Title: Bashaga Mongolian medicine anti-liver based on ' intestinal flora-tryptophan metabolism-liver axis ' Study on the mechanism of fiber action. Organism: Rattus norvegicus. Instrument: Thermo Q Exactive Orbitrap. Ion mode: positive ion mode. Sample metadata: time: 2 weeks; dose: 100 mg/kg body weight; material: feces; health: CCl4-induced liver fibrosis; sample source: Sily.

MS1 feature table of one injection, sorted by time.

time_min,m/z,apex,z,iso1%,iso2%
1.79,202.107,4.1e5,-,-,-
1.79,389.192,4.1e5,-,-,-
1.79,213.123,3.8e5,-,-,-
1.79,233.113,3.7e5,-,-,-
1.79,171.113,3.7e5,-,-,-
1.79,262.129,3.4e5,-,-,-
1.79,306.155,3.3e5,-,-,-
1.79,200.092,3.3e5,-,-,-
1.79,271.129,3.3e5,-,-,-
1.79,186.087,3.3e5,-,-,-
1.79,247.129,3.2e5,-,-,-
1.79,187.071,3.0e5,-,-,-
1.79,294.155,3.0e5,-,-,-
1.79,244.093,3.0e5,-,-,-
1.79,321.129,3.0e5,-,-,-
1.79,143.082,2.9e5,-,-,-
1.79,232.129,2.9e5,-,-,-
1.79,285.155,2.8e5,-,-,-
1.79,216.087,2.8e5,-,-,-
1.79,157.097,2.8e5,-,-,-
1.79,188.103,2.6e5,-,-,-
1.79,158.092,2.6e5,-,-,-
1.79,250.093,2.6e5,-,-,-
1.79,283.140,2.5e5,-,-,-
1.79,273.108,2.4e5,-,-,-
1.79,131.090,2.4e5,-,-,-
1.79,249.144,2.4e5,-,-,-
1.79,174.087,2.3e5,-,-,-
1.79,228.098,2.1e5,-,-,-
1.79,335.145,2.1e5,-,-,-
1.79,306.129,2.1e5,-,-,-
1.79,100.076,2.1e5,-,-,-
1.79,270.145,1.9e5,-,-,-
1.79,112.076,1.9e5,-,-,-
1.83,231.170,1.2e6,-,-,-
1.83,308.127,4.2e5,-,-,-
1.83,215.103,3.4e5,-,-,-
1.83,391.025,2.1e5,-,-,-
1.83,218.139,2.0e5,-,-,-
1.87,127.980,1.1e6,-,-,-
1.87,146.154,2.5e5,-,-,-
1.90,138.055,2.4e6,-,-,-
1.90,184.072,2.0e6,-,-,-
1.90,173.985,1.8e6,-,-,-
1.90,104.964,4.8e5,-,-,-
1.94,200.237,9.6e5,1,13,-
1.94,145.990,7.1e5,-,-,-
1.94,150.969,3.2e5,-,-,-
1.94,144.997,2.5e5,-,-,-
1.94,168.982,1.9e5,-,-,-
1.98,176.959,8.7e5,-,-,-
1.98,158.949,6.1e5,-,-,-
1.98,141.953,4.3e5,-,-,-
1.98,141.951,2.1e5,-,-,-
1.98,162.993,2.0e5,-,-,-
1.98,114.972,2.0e5,-,-,-
2.01,248.901,2.5e5,-,-,-
2.04,157.974,2.4e6,-,-,-
2.04,142.959,2.1e6,1,19,5
2.04,246.862,1.8e6,-,-,-
2.04,287.889,1.8e6,-,-,-
2.04,140.962,1.7e6,1,8,18
2.04,172.977,1.7e6,1,4,-
2.04,241.884,1.5e6,1,10,-
2.04,145.954,1.5e6,-,-,-
2.04,163.965,1.2e6,1,10,20
2.04,259.894,1.2e6,-,-,-
2.04,282.883,1.1e6,-,-,-
2.04,140.996,9.8e5,-,-,-
2.04,305.899,8.7e5,-,-,-
2.04,160.970,8.7e5,-,-,-
2.04,146.961,8.1e5,-,-,-
2.04,236.878,7.9e5,-,-,-
2.04,182.962,7.3e5,-,-,-
2.04,114.957,7.0e5,-,-,-
2.04,100.932,7.0e5,-,-,-
2.04,144.982,5.9e5,-,-,-
2.04,158.972,5.7e5,-,-,-
2.04,149.961,5.3e5,-,-,-
2.04,177.980,4.4e5,-,-,-
2.04,115.980,4.3e5,-,-,-
2.04,178.960,3.9e5,-,-,-
2.04,119.951,3.3e5,-,-,-
2.04,229.975,3.2e5,-,-,-
2.04,218.868,3.1e5,-,-,-
2.04,318.792,3.0e5,-,-,-
2.04,112.956,2.8e5,-,-,-
2.04,108.959,2.7e5,-,-,-
2.04,295.871,2.7e5,-,-,-
2.04,121.966,2.4e5,-,-,-
2.04,147.952,2.4e5,-,-,-
2.04,258.886,2.2e5,-,-,-
2.04,193.930,2.1e5,-,-,-
2.11,221.962,2.3e5,-,-,-
2.21,141.954,4.6e5,-,-,-
2.21,187.964,2.3e5,-,-,-
2.21,185.075,2.0e5,-,-,-
2.24,135.945,5.9e5,-,-,-
2.24,125.961,4.3e5,1,17,-
2.24,262.877,4.3e5,-,-,-
2.24,117.980,3.3e5,-,-,-
2.24,129.979,2.7e5,-,-,-
2.24,254.888,2.7e5,-,-,-
2.24,118.968,2.5e5,-,-,-
2.24,363.790,2.4e5,-,-,-
2.24,274.901,2.1e5,-,-,-
2.24,235.870,2.0e5,-,-,-
2.28,118.943,1.8e6,1,7,-
2.28,107.951,8.8e5,-,-,-
2.28,141.953,5.6e5,-,-,-
2.28,253.880,4.7e5,-,-,-
2.28,242.892,2.8e5,-,-,-
2.28,151.938,2.6e5,-,-,-
2.28,247.985,2.5e5,-,-,-
2.28,116.966,2.1e5,-,-,-
2.28,201.865,2.0e5,-,-,-
2.31,172.108,5.5e5,-,-,-
2.31,218.011,5.2e5,-,-,-
2.31,188.103,2.9e5,-,-,-
2.31,219.097,2.6e5,-,-,-
2.35,224.139,4.9e5,-,-,-
2.38,208.118,2.7e5,-,-,-
2.38,130.098,2.0e5,-,-,-
2.42,162.969,9.9e5,-,-,-
2.42,206.102,7.6e5,-,-,-
2.42,136.953,6.5e5,-,-,-
2.42,162.076,5.9e5,-,-,-
2.42,166.050,3.3e5,-,-,-
2.42,217.118,2.4e5,-,-,-
2.42,148.097,2.1e5,-,-,-
2.45,220.118,2.3e6,1,8,-
2.45,246.108,7.3e5,-,-,-
2.45,169.990,6.1e5,-,-,-
2.45,162.112,5.7e5,-,-,-
2.45,204.044,5.5e5,-,-,-
2.45,320.145,4.9e5,-,-,-
2.45,173.092,4.4e5,-,-,-
2.45,241.975,3.7e5,-,-,-
2.45,262.128,3.6e5,-,-,-
2.45,233.113,3.5e5,-,-,-
2.45,280.139,3.4e5,-,-,-
2.45,306.027,2.5e5,-,-,-
2.45,203.114,2.3e5,-,-,-
2.45,322.150,1.9e5,-,-,-
2.45,164.071,1.9e5,-,-,-
2.48,130.086,2.0e6,1,6,-
2.48,231.170,1.8e6,1,13,-
2.48,245.150,1.8e6,-,-,-
2.48,189.123,1.4e6,-,-,-
2.48,264.144,1.4e6,1,14,-
2.48,154.086,1.1e6,-,-,-
2.48,217.130,9.5e5,-,-,-
2.48,146.118,9.0e5,-,-,-
2.48,144.102,8.8e5,-,-,-
2.48,219.134,8.4e5,-,-,-
2.48,204.123,7.7e5,-,-,-
2.48,217.155,6.8e5,-,-,-
2.48,211.108,6.5e5,-,-,-
2.48,307.150,6.5e5,-,-,-
2.48,146.154,6.4e5,-,-,-
2.48,263.160,6.3e5,-,-,-
2.48,288.144,6.3e5,-,-,-
2.48,258.108,6.0e5,-,-,-
2.48,353.207,6.0e5,-,-,-
2.48,266.160,5.8e5,-,-,-
2.48,152.071,5.6e5,-,-,-
2.48,222.087,5.4e5,-,-,-
2.48,158.118,5.4e5,-,-,-
2.48,230.114,5.4e5,-,-,-
2.48,137.059,5.2e5,-,-,-
2.48,308.127,5.1e5,-,-,-
2.48,241.129,4.9e5,-,-,-
2.48,248.149,4.6e5,-,-,-
2.48,154.050,4.5e5,-,-,-
2.48,203.103,4.3e5,-,-,-
2.48,246.145,4.3e5,-,-,-
2.48,180.077,4.2e5,-,-,-
2.48,234.133,4.1e5,-,-,-
2.48,170.081,4.1e5,-,-,-
2.48,199.119,3.9e5,-,-,-
2.48,314.069,3.7e5,-,-,-
2.48,254.125,3.5e5,-,-,-
2.48,210.076,3.5e5,-,-,-
2.48,260.160,3.3e5,-,-,-
2.48,157.097,3.2e5,-,-,-
2.48,273.144,3.2e5,-,-,-
2.48,159.113,3.1e5,-,-,-
2.48,239.139,3.1e5,-,-,-
2.48,389.192,3.0e5,-,-,-
2.48,232.118,3.0e5,-,-,-
2.48,245.077,2.9e5,-,-,-
2.48,232.081,2.8e5,-,-,-
2.48,209.056,2.7e5,-,-,-
2.48,484.202,2.6e5,-,-,-
2.48,224.114,2.6e5,-,-,-
2.48,115.051,2.6e5,-,-,-
2.48,336.165,2.6e5,-,-,-
2.48,296.099,2.5e5,-,-,-
2.48,196.061,2.5e5,-,-,-
2.48,126.092,2.5e5,-,-,-
